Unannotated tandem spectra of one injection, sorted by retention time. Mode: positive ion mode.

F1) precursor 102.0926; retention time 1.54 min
79.0177,345
102.0902,999

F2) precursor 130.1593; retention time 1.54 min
84.9514,140
113.0588,188
130.1620,999

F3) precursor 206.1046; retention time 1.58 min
97.0118,147
149.0245,115
172.1193,393
184.1280,177
188.0411,150
206.1010,999

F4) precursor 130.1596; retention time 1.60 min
99.0048,142
130.1598,999

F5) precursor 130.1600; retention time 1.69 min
88.9534,99
130.1562,999

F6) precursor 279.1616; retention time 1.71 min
84.0871,103
148.9639,93
149.0247,999
173.0411,116
177.1366,87
197.1248,105
205.0613,93
208.0399,55
215.1738,96
219.1446,89
245.2082,93
261.2252,107
263.1775,66

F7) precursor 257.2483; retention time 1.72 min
89.0646,99
101.0573,75
103.0728,67
111.0782,28
135.1092,31
139.1101,42
148.0409,29
149.1307,35
163.1519,32
164.0856,39
178.1746,35
197.1218,56
201.1567,27
229.2148,34
231.0707,33
235.0523,28
239.1652,32
257.2505,999

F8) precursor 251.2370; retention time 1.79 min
85.0968,324
177.0498,999
191.0281,567
249.2181,648

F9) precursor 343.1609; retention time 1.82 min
105.0305,92
105.0395,122
111.1218,138
159.1157,112
163.0760,999
164.0614,101
171.0298,73
193.9673,103
206.1594,165
209.1936,77
230.9975,77
235.0854,146
244.1642,148
267.2056,90
268.2783,118
341.2722,105
341.2961,153
343.1625,133

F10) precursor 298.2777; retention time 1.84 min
97.0643,71
103.0818,71
121.0660,93
149.0269,100
167.1450,133
221.1189,71
225.1782,84
239.2310,158
240.2376,156
241.1507,79
241.2553,104
257.2471,999
258.2510,354
261.2478,89
265.0198,83
275.2072,109
275.2551,131
283.2627,84

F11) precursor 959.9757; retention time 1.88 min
354.8684,137
394.3072,129
416.2350,109
480.9498,143
566.6375,112
581.9788,101
603.9403,129
630.9887,137
649.9991,109
657.9498,109
679.9174,201
713.8817,109
779.9825,179
827.4657,106
879.9909,168
940.9794,123
957.9849,999
959.9775,291

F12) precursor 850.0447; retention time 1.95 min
175.9961,100
236.9702,68
299.9417,112
307.0780,59
391.9310,133
431.9201,71
451.9563,83
523.9842,65
543.9637,61
563.9183,129
563.9731,107
564.9186,75
675.9791,187
807.9188,116
807.9943,999
808.9583,116
809.0043,358
850.0424,272

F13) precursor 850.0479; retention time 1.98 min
244.9268,38
250.8936,41
266.9224,39
268.0108,41
299.9310,51
359.9364,48
388.9843,88
389.9453,45
431.9096,38
500.0171,39
563.9650,61
583.9555,52
675.9891,126
807.8887,61
807.9196,57
808.0012,999
808.9891,167
850.0405,204

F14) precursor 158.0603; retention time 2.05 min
115.9576,97
124.9999,107
158.0630,999

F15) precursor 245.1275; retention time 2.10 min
83.0452,113
120.0887,67
151.1525,69
153.1225,101
181.0899,130
185.1026,103
200.0950,82
203.0306,330
228.1191,80
229.1494,103
245.1297,999

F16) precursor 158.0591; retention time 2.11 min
111.0853,153
139.1044,70
158.0588,999

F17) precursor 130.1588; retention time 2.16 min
84.9638,128
106.9645,77
113.8587,26
130.1616,999

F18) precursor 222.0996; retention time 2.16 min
116.0504,229
123.1154,122
163.1436,142
172.1123,255
176.1111,126
177.0606,184
179.1084,155
180.0904,110
200.9936,68
204.0942,180
222.1022,999

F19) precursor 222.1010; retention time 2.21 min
109.1002,152
116.0498,56
172.1138,678
178.0583,80
188.1189,161
201.1298,136
204.1089,158
209.1242,260
213.9542,130
222.1003,999

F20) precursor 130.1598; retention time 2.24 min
129.0483,95
130.0812,270
130.1295,206
130.1584,999

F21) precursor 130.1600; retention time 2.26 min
84.9582,99
106.9658,72
130.1568,999

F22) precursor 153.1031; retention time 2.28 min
152.1161,412
153.0504,250
153.1026,999
153.1265,185

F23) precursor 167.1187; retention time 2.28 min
125.9790,54
137.1067,166
143.9921,168
162.0023,146
167.1207,999

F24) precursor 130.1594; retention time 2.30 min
129.0681,148
130.0546,101
130.0921,235
130.1154,110
130.1610,999

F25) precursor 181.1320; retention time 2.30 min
120.0834,686
121.0750,582
122.0686,999
125.0658,760
134.9373,686
154.1397,820
164.0612,999

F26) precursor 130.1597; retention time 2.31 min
129.0515,97
129.9973,81
130.0267,70
130.0536,103
130.0702,73
130.0917,108
130.1372,73
130.1590,999

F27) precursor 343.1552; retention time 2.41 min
85.0369,128
100.1143,189
105.0163,140
163.0735,999
164.0643,156
169.0781,128
225.0912,169
230.1168,144
251.1736,169
303.1619,104
313.2092,152
319.0836,165
323.3384,165
324.3447,136
327.1403,180
331.2151,144
341.2500,132
341.3080,100

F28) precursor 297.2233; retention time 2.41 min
95.0863,82
96.0780,85
97.0798,107
97.1031,115
111.0967,74
135.1159,113
149.0308,135
171.0532,73
187.1549,74
191.0279,76
239.2376,513
240.2440,119
254.0525,99
257.2459,999
258.2548,99
275.2552,231
295.2903,76
297.2273,182

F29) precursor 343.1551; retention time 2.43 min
105.0322,230
162.8785,141
163.0781,999
175.1332,227
185.1599,130
185.1889,192
187.1711,120
229.2061,127
285.2839,254
290.9917,106
305.1945,137
305.2382,237
314.1030,134
326.2968,41
331.2119,148
341.3370,268

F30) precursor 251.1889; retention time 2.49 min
97.0666,651
101.0557,832
117.0865,848
135.1247,666
145.1068,787
149.1280,999
173.0872,757
175.1315,968
179.1049,954
181.1169,711
192.0807,696
193.9572,257
197.1609,166

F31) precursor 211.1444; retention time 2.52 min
98.0604,66
139.0706,44
155.1543,55
167.0558,32
183.1040,52
183.1473,118
184.1608,71
201.9731,62
211.1474,999

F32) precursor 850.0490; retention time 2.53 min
227.9275,85
245.9458,139
288.0001,91
319.9369,130
340.9280,94
411.8307,101
543.9556,192
583.9814,88
593.9890,94
655.9617,113
675.9583,136
676.0013,106
677.9923,104
807.8269,169
807.9980,999
809.0078,513
810.0005,110
850.0576,740

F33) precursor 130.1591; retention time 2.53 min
84.0404,215
130.1620,999

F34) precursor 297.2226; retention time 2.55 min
95.0929,75
103.0768,135
111.0812,75
139.0753,65
159.1180,77
179.1725,75
201.1836,84
203.0980,73
238.2371,66
239.1361,57
239.2014,148
239.2376,492
257.2450,999
258.2528,111
261.1899,66
275.2603,179
279.2853,91
295.2889,115

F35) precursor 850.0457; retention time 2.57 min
154.9976,46
166.9290,54
172.8796,54
245.9308,89
248.9280,47
256.9619,146
297.9354,71
299.9309,47
359.9414,51
442.8658,47
452.9388,54
544.0021,61
563.9724,98
675.9894,84
807.9999,999
808.9999,171
810.0110,117
850.0453,390

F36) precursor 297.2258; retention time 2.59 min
97.0898,141
111.0651,116
117.0863,108
135.0845,123
183.1764,112
218.1521,91
221.2238,125
222.0559,93
237.2251,116
239.1474,91
239.2380,154
240.2131,164
253.1983,152
257.2497,999
258.2575,239
260.9368,114
265.0979,108
275.2619,83

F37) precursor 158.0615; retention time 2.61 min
95.0815,123
98.9871,128
102.0912,59
106.9932,71
113.0311,27
115.9532,86
116.9733,116
125.0077,136
158.0596,999

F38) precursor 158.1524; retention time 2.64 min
83.0895,354
152.9992,504
158.1532,999

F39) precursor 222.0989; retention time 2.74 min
88.0440,184
104.0666,158
116.0476,132
147.0444,60
157.0029,126
161.0941,66
172.1182,999
177.0481,195
203.1824,103

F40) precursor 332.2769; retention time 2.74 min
95.0810,215
109.0855,200
121.1015,168
139.0146,251
149.1370,281
151.1406,146
183.1721,146
191.1776,999
199.0088,200
200.1218,157
207.0902,157
239.2384,244
249.1862,146
249.2202,139
265.0811,208
282.9570,182
291.1458,230
316.2256,262

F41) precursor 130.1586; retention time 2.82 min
84.0454,102
86.0185,41
88.9779,96
113.0646,195
130.1607,999

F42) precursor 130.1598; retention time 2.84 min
129.0508,102
130.0577,442
130.0842,404
130.1617,999

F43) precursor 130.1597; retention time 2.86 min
120.0268,105
130.1591,999

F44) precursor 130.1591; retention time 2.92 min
78.9939,57
112.9668,165
130.1612,999

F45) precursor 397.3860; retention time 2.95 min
109.1026,213
111.1205,222
121.1052,286
137.1375,397
163.1633,324
177.1663,329
203.1696,222
215.1826,273
218.2062,269
227.1527,269
241.0156,218
257.2192,260
323.1995,209
373.3987,252
379.1072,205
381.2860,209
395.3992,239
397.3887,999

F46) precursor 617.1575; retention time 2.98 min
172.1126,67
173.1121,60
183.1458,83
224.0984,68
240.9536,73
289.0588,87
290.2125,65
299.0638,61
300.9889,72
313.1979,68
332.8843,103
409.0423,71
410.0671,364
411.0698,79
412.0662,999
413.0481,75
413.0700,97
414.0725,69

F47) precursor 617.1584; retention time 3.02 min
120.0840,155
176.0520,148
228.9053,96
239.9670,211
240.9506,150
245.1356,159
319.0530,138
323.2351,167
336.0857,102
410.0646,316
411.0561,380
412.0033,105
412.0674,999
414.0533,203
422.1436,96
579.2861,102
579.8751,130
615.0123,109

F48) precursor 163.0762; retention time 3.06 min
115.0718,45
121.1035,108
163.0775,999

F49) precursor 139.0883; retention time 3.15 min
96.0714,185
109.0758,126
121.0782,482
139.0886,999

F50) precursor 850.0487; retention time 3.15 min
232.9264,61
253.2163,63
297.9313,56
312.9665,63
315.9496,55
389.9763,60
523.9344,56
543.9514,61
563.9781,86
583.9672,60
656.9860,76
675.9778,260
807.8907,78
808.0054,999
808.9415,82
809.0058,224
810.0069,86
850.0447,554

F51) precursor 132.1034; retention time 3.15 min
113.0276,204
122.0200,240
132.1022,999

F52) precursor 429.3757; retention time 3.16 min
95.0803,182
175.1258,217
199.1539,175
201.1284,185
240.0719,168
249.0913,178
250.9654,199
269.2808,189
273.2197,171
331.2257,185
332.1991,192
346.2186,189
355.2296,192
358.2509,182
395.3849,189
410.1609,196
412.3618,206
429.3734,999

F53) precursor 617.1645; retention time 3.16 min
116.0516,124
172.1136,96
174.1069,90
238.9551,64
240.9636,66
278.1329,90
303.1920,83
326.2066,83
365.0632,132
410.0561,246
411.0575,425
411.9797,70
412.0665,999
413.0488,158
414.0198,79
414.0586,139
415.0690,70
419.1601,90

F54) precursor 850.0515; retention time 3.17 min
248.9207,73
278.9654,58
299.9312,76
309.9599,54
339.9440,49
344.9365,57
347.9278,54
359.9412,73
411.9321,84
431.9371,57
655.9565,79
675.9771,62
676.0176,50
807.7845,80
807.8756,58
808.0026,999
808.9866,180
850.0510,455

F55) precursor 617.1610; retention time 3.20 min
101.0498,144
172.1171,232
174.1184,122
244.1362,85
331.2174,106
341.1057,83
395.1859,101
410.0633,437
411.0574,331
411.9650,144
412.0645,999
413.0740,218
454.9400,90
457.3083,126
500.9068,112
539.0611,90
562.2116,103
617.1592,171

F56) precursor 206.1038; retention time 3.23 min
89.0486,43
116.0581,63
123.1138,72
143.9940,51
152.0122,43
172.1146,218
187.1120,49
188.0711,51
206.1059,999

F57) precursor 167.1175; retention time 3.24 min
84.9568,111
120.9741,109
125.9754,96
139.0710,157
139.1261,96
143.9951,225
162.0101,133
164.1236,162
167.1176,999

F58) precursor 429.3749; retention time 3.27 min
83.0538,187
105.0356,162
161.0741,147
165.1105,150
205.1888,150
207.2125,169
215.1217,169
228.1943,141
231.1732,147
248.2206,202
253.1744,199
279.3028,202
313.9577,165
314.2100,181
334.2001,205
382.1933,132
383.1439,153
429.3744,999

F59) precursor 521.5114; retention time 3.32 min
157.0844,872
205.1347,963
230.1169,890
249.0632,890
254.9633,654
255.9275,926
260.0844,654
270.3217,944
283.9572,654
291.0125,799
306.8732,999
324.9704,872
335.0117,999
433.3285,654
463.2343,763
480.0634,818
489.5029,890
516.8849,963

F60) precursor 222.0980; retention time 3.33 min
107.0713,219
109.0844,154
116.0395,171
116.0550,236
172.1116,376
173.0778,175
207.0060,82
213.0265,133
222.0974,999

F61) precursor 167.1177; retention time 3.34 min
104.9328,81
123.1126,252
125.9632,171
125.9856,223
143.9953,179
144.9974,49
149.0927,49
151.0782,134
162.0098,252
167.1164,999

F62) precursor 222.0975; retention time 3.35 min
167.0844,149
172.1152,999
173.1043,207
177.1205,235
181.1700,118
187.1491,111
194.0049,138
195.9415,111
198.9473,118
204.1515,38
204.2113,66
222.0944,346

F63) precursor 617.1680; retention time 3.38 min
116.0553,274
172.1063,149
206.9625,140
240.9530,123
341.2133,128
358.8879,106
386.9584,113
410.0657,397
411.0280,164
411.0636,999
412.0611,614
413.0615,287
414.0431,99
414.3095,75
471.2168,101
505.1146,77
520.5680,111
578.5773,108

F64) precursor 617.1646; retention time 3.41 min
116.0525,139
172.1156,472
174.1339,134
185.9563,157
206.1119,162
229.1545,107
251.1554,119
285.1061,117
373.1064,114
385.2273,134
410.0652,668
411.0516,363
412.0058,127
412.0661,999
413.0662,206
414.0708,174
518.2418,137
541.3016,159

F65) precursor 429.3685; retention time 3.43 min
105.0359,999
108.0876,746
123.1180,626
173.1556,674
174.1427,626
175.1502,662
177.1349,890
198.1250,505
237.0749,614
279.1898,626
285.2570,578
313.0867,626
340.2652,505
394.9400,590
412.3265,578
413.3891,662
414.3831,746
427.3666,614

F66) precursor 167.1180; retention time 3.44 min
83.0444,78
84.9596,142
113.0698,97
125.9859,144
140.1090,64
143.9946,233
162.0038,95
167.1196,999

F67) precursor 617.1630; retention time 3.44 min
116.0537,189
127.9619,120
172.1193,282
225.0945,152
276.2220,128
318.9887,125
341.1911,125
361.6818,155
367.0756,113
410.0216,113
410.0635,687
411.0446,402
411.9983,214
412.0624,999
413.0605,236
414.0653,128
414.9866,165
420.9799,150

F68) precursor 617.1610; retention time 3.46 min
172.0919,114
172.1178,220
173.1169,148
174.1090,172
287.9120,154
307.1082,122
349.0973,140
356.9527,117
383.9415,132
410.0649,848
411.0686,795
411.9698,201
412.0567,999
414.0564,111
499.2057,159
514.0362,143
521.8870,146
601.0462,175

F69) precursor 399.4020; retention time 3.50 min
83.0812,617
95.0828,441
119.0915,454
137.1351,402
147.0815,558
147.1176,597
149.1316,526
177.1662,474
180.1834,370
181.1574,467
299.1548,422
301.2473,415
333.0454,610
358.2173,461
359.1353,415
367.1679,578
387.1322,474
397.3776,999

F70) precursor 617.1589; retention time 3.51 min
100.0758,121
116.0520,267
130.1599,93
172.1104,204
232.9891,82
239.9560,92
335.2118,90
339.9414,95
341.0596,73
410.0671,396
411.0183,140
411.0718,381
412.0659,999
414.0695,80
520.5933,97
529.9629,77
587.1954,73
592.0604,121

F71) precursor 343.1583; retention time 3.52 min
87.9145,70
99.0772,80
105.0298,129
119.0308,62
134.0686,71
163.0761,999
172.0770,80
181.0333,74
183.2119,70
200.0777,67
208.1411,71
215.0994,64
240.2316,82
247.1467,97
255.1538,70
305.2047,87
341.2581,65
341.3488,175

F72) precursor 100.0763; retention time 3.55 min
100.0744,999

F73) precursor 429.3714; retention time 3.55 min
118.0889,221
123.1180,217
133.0838,332
160.1292,246
163.0781,315
165.0910,197
191.1455,192
229.1548,188
235.0485,287
244.1146,201
244.9721,213
253.1906,242
266.2059,213
313.2470,242
409.3367,197
413.3373,197
427.3067,209
429.3705,999

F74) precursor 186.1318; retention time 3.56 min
89.0436,68
95.0856,69
97.9829,48
99.0639,78
127.0890,172
133.1002,57
145.1083,170
161.9409,78
163.1104,943
164.1150,215
165.1338,87
167.1455,73
168.0783,89
169.1211,95
181.1083,68
181.1299,164
182.1321,69
186.1308,999

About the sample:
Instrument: maXis
Study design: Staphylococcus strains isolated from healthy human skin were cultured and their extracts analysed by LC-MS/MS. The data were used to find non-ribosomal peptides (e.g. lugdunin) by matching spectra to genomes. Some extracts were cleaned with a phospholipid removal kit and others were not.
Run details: run type: blank
Data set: Staphylococcus healthy skin isolates
